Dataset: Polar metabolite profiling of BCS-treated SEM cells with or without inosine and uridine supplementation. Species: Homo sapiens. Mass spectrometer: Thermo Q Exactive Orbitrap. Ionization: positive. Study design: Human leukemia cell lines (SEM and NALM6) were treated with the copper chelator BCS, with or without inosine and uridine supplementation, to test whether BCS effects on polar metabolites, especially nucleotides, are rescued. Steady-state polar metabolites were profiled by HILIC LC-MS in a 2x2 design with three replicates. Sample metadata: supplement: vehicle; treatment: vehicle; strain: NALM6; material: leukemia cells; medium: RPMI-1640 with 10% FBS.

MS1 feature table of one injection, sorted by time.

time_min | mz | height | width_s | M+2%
5.00 | 337.031 | 1.4e5 | 58 | -
5.00 | 157.078 | 1.3e5 | 12 | -
5.00 | 518.317 | 1.1e5 | 23 | -
5.00 | 795.607 | 1.1e5 | 33 | -
5.00 | 607.372 | 1.0e5 | 15 | -
5.02 | 584.356 | 3.3e5 | 20 | -
5.02 | 156.067 | 3.2e5 | 10 | -
5.02 | 780.457 | 2.5e5 | 22 | -
5.02 | 155.075 | 1.9e5 | 23 | -
5.02 | 107.065 | 1.8e5 | 23 | -
5.02 | 146.060 | 1.8e5 | 22 | -
5.02 | 144.081 | 1.6e5 | 20 | -
5.02 | 198.104 | 1.3e5 | 23 | -
5.02 | 739.450 | 1.3e5 | 12 | -
5.02 | 173.056 | 1.2e5 | 38 | -
5.02 | 276.088 | 1.1e5 | 17 | -
5.02 | 128.101 | 1.0e5 | 14 | -
5.04 | 648.379 | 5.9e5 | 24 | -
5.04 | 604.353 | 5.6e5 | 16 | -
5.04 | 560.327 | 4.2e5 | 24 | -
5.04 | 384.295 | 1.6e5 | 36 | -
5.04 | 151.057 | 1.1e5 | 7 | -
5.04 | 180.175 | 1.0e5 | 9 | -
5.04 | 448.233 | 8.4e4 | 10 | -
5.06 | 606.369 | 5.0e5 | 20 | -
5.06 | 206.100 | 4.8e5 | 23 | -
5.06 | 516.302 | 3.2e5 | 18 | -
5.06 | 564.358 | 2.8e5 | 22 | -
5.06 | 125.090 | 2.1e5 | 6 | -
5.06 | 118.065 | 1.7e5 | 32 | -
5.06 | 651.398 | 1.6e5 | 22 | -
5.06 | 156.124 | 1.4e5 | 8 | -
5.06 | 368.264 | 1.3e5 | 120 | -
5.06 | 290.268 | 1.2e5 | 85 | -
5.06 | 797.623 | 1.2e5 | 18 | -
5.06 | 277.200 | 9.6e4 | 18 | -
5.06 | 404.308 | 8.1e4 | 8 | -
5.08 | 189.074 | 5.6e5 | 25 | -
5.08 | 322.295 | 1.3e5 | 55 | -
5.08 | 216.196 | 1.2e5 | 48 | -
5.08 | 204.134 | 1.1e5 | 17 | -
5.08 | 184.060 | 7.2e4 | 16 | -
5.10 | 476.306 | 2.2e5 | 25 | -
5.10 | 209.154 | 1.9e5 | 60 | -
5.10 | 127.073 | 1.9e5 | 20 | -
5.10 | 160.043 | 1.3e5 | 15 | -
5.10 | 413.968 | 1.0e5 | 25 | -
5.10 | 120.070 | 7.9e4 | 7 | -
5.12 | 203.139 | 3.4e5 | 25 | -
5.12 | 192.138 | 2.2e5 | 60 | -
5.12 | 294.115 | 1.1e5 | 72 | -
5.12 | 241.170 | 9.7e4 | 14 | -
5.14 | 136.022 | 2.5e5 | 192 | -
5.14 | 71.939 | 2.3e5 | 20 | -
5.14 | 472.275 | 2.0e5 | 21 | -
5.14 | 813.682 | 1.8e5 | 46 | -
5.14 | 138.055 | 1.7e5 | 35 | -
5.14 | 147.080 | 1.2e5 | 50 | -
5.14 | 665.464 | 1.2e5 | 68 | -
5.14 | 139.049 | 1.0e5 | 6 | -
5.14 | 267.083 | 8.5e4 | 40 | -
5.14 | 236.149 | 8.1e4 | 6 | -
5.14 | 103.500 | 6.7e4 | 10 | -
5.16 | 830.905 | 9.4e4 | 15 | -
5.16 | 798.634 | 9.4e4 | 39 | -
5.16 | 237.170 | 9.0e4 | 12 | -
5.17 | 381.171 | 9.6e4 | 42 | -
5.17 | 202.107 | 9.1e4 | 31 | -
5.17 | 114.055 | 8.5e4 | 17 | -
5.17 | 753.560 | 7.7e4 | 13 | -
5.19 | 203.175 | 1.6e5 | 20 | -
5.19 | 86.060 | 1.4e5 | 55 | -
5.19 | 380.984 | 1.3e5 | 52 | -
5.19 | 242.175 | 1.2e5 | 63 | -
5.19 | 496.939 | 1.1e5 | 17 | -
5.19 | 175.148 | 1.0e5 | 53 | -
5.19 | 319.065 | 7.6e4 | 13 | -
5.21 | 548.504 | 1.2e5 | 21 | -
5.21 | 235.081 | 1.2e5 | 29 | -
5.21 | 305.268 | 1.2e5 | 54 | -
5.21 | 179.064 | 8.0e4 | 5 | -
5.21 | 269.211 | 7.8e4 | 31 | -
5.23 | 300.201 | 2.5e5 | 55 | -
5.23 | 217.071 | 1.2e5 | 35 | -
5.23 | 414.231 | 9.8e4 | 8 | -
5.23 | 368.425 | 8.7e4 | 18 | -
5.23 | 174.112 | 8.0e4 | 9 | -
5.25 | 114.091 | 1.7e5 | 74 | -
5.25 | 570.457 | 1.6e5 | 80 | -
5.25 | 484.254 | 9.2e4 | 20 | -
5.27 | 239.149 | 9.2e5 | 170 | -
5.27 | 204.087 | 7.8e5 | 46 | -
5.27 | 201.087 | 4.1e5 | 17 | -
5.27 | 237.196 | 3.7e5 | 60 | -
5.27 | 517.041 | 3.0e5 | 35 | -
5.27 | 134.081 | 3.0e5 | 23 | -
5.27 | 191.103 | 1.8e5 | 34 | -
5.27 | 160.060 | 1.7e5 | 29 | -
5.27 | 189.087 | 1.4e5 | 35 | -
5.27 | 203.062 | 1.2e5 | 45 | -
5.27 | 353.324 | 1.1e5 | 53 | -
5.27 | 198.043 | 9.4e4 | 13 | -
5.27 | 130.164 | 8.6e4 | 8 | -
5.27 | 103.039 | 7.7e4 | 10 | -
5.27 | 275.074 | 7.4e4 | 6 | -
5.29 | 218.102 | 7.5e4 | 21 | -
5.29 | 815.633 | 7.5e4 | 34 | -
5.31 | 90.547 | 1.4e5 | 46 | -
5.31 | 123.080 | 1.1e5 | 37 | -
5.31 | 414.029 | 1.1e5 | 16 | -
5.31 | 163.112 | 7.1e4 | 12 | -
5.31 | 215.139 | 7.1e4 | 7 | -
5.31 | 174.160 | 7.0e4 | 6 | -
5.33 | 158.118 | 1.7e5 | 29 | -
5.33 | 533.101 | 1.3e5 | 12 | -
5.33 | 502.243 | 1.1e5 | 60 | -
5.33 | 211.180 | 9.5e4 | 43 | -
5.35 | 748.577 | 8.9e4 | 17 | -
5.37 | 121.069 | 9.4e5 | 42 | -
5.37 | 138.076 | 9.3e5 | 30 | -
5.37 | 129.102 | 4.7e5 | 34 | -
5.37 | 305.102 | 2.5e5 | 17 | -
5.37 | 288.088 | 1.8e5 | 17 | -
5.37 | 113.023 | 1.2e5 | 27 | -
5.37 | 447.346 | 8.8e4 | 10 | -
5.37 | 404.308 | 8.7e4 | 9 | -
5.37 | 658.509 | 8.4e4 | 12 | -
5.37 | 163.148 | 7.3e4 | 15 | -
5.39 | 159.076 | 3.2e5 | 24 | -
5.39 | 102.051 | 1.8e5 | 12 | -
5.39 | 250.109 | 1.3e5 | 16 | -
5.39 | 396.199 | 9.3e4 | 30 | -
5.39 | 448.233 | 8.9e4 | 19 | -
5.39 | 602.000 | 8.2e4 | 6 | -
5.41 | 306.098 | 8.9e5 | 19 | -
5.41 | 518.034 | 1.0e5 | 27 | -
5.41 | 537.192 | 8.5e4 | 22 | -
5.41 | 354.248 | 8.0e4 | 16 | -
5.42 | 141.066 | 5.2e5 | 24 | -
5.42 | 74.060 | 2.8e5 | 36 | -
5.42 | 90.547 | 1.5e5 | 10 | -
5.42 | 120.061 | 1.4e5 | 22 | -
5.42 | 120.030 | 1.1e5 | 22 | -
5.42 | 419.113 | 8.0e4 | 5 | -
5.42 | 836.612 | 7.4e4 | 14 | -
5.42 | 180.175 | 5.7e4 | 8 | -
5.44 | 415.098 | 7.7e4 | 9 | -
5.44 | 228.232 | 7.2e4 | 12 | -
5.46 | 148.097 | 4.1e5 | 28 | -
5.46 | 119.081 | 3.6e5 | 42 | -
5.46 | 173.165 | 2.8e5 | 15 | -
5.46 | 120.069 | 1.6e5 | 27 | -
5.46 | 122.070 | 1.4e5 | 40 | -
5.46 | 331.209 | 9.8e4 | 17 | -
5.46 | 368.315 | 9.3e4 | 27 | -
5.46 | 103.039 | 9.3e4 | 17 | -
5.46 | 130.164 | 8.3e4 | 7 | -
5.48 | 232.081 | 3.2e5 | 47 | -
5.48 | 102.082 | 1.4e5 | 32 | -
5.48 | 549.013 | 1.2e5 | 28 | -
5.48 | 120.101 | 9.8e4 | 25 | -
5.48 | 501.001 | 8.7e4 | 16 | -
5.50 | 320.078 | 3.6e5 | 44 | -
5.50 | 233.065 | 1.3e5 | 45 | -
5.50 | 544.033 | 7.9e4 | 7 | -
5.50 | 173.132 | 7.4e4 | 15 | -
5.50 | 383.217 | 6.7e4 | 9 | -
5.50 | 522.252 | 6.1e4 | 14 | -
5.52 | 84.044 | 9.0e5 | 38 | -
5.54 | 143.081 | 8.9e5 | 30 | -
5.54 | 72.044 | 5.3e5 | 42 | -
5.54 | 104.071 | 4.8e5 | 31 | -
5.54 | 338.088 | 1.3e5 | 29 | -
5.54 | 498.027 | 1.2e5 | 34 | -
5.54 | 258.060 | 1.1e5 | 21 | -
5.54 | 160.097 | 9.3e4 | 40 | -
5.54 | 258.170 | 5.9e4 | 9 | -
5.56 | 548.010 | 4.5e5 | 37 | -
5.56 | 144.138 | 2.3e5 | 55 | -
5.56 | 103.052 | 1.3e5 | 30 | -
5.56 | 319.081 | 9.3e4 | 36 | -
5.56 | 277.200 | 7.3e4 | 15 | -
5.58 | 90.055 | 5.3e5 | 29 | -
5.58 | 142.123 | 1.5e5 | 70 | -
5.58 | 120.062 | 1.1e5 | 7 | -
5.58 | 302.067 | 1.0e5 | 21 | -
5.58 | 797.623 | 7.7e4 | 14 | -
5.58 | 172.170 | 7.4e4 | 12 | -
5.58 | 702.538 | 6.2e4 | 13 | -
5.60 | 130.086 | 5.6e5 | 24 | -
5.60 | 102.058 | 2.7e5 | 16 | -
5.60 | 155.154 | 2.1e5 | 13 | -
5.60 | 215.066 | 1.5e5 | 25 | -
5.60 | 146.154 | 9.3e4 | 7 | -
5.60 | 155.107 | 8.6e4 | 24 | -
5.62 | 85.028 | 1.2e5 | 36 | -
5.62 | 298.096 | 1.2e5 | 21 | -
5.62 | 220.081 | 9.2e4 | 15 | -
5.62 | 245.076 | 8.0e4 | 15 | -
5.62 | 183.102 | 7.7e4 | 14 | -
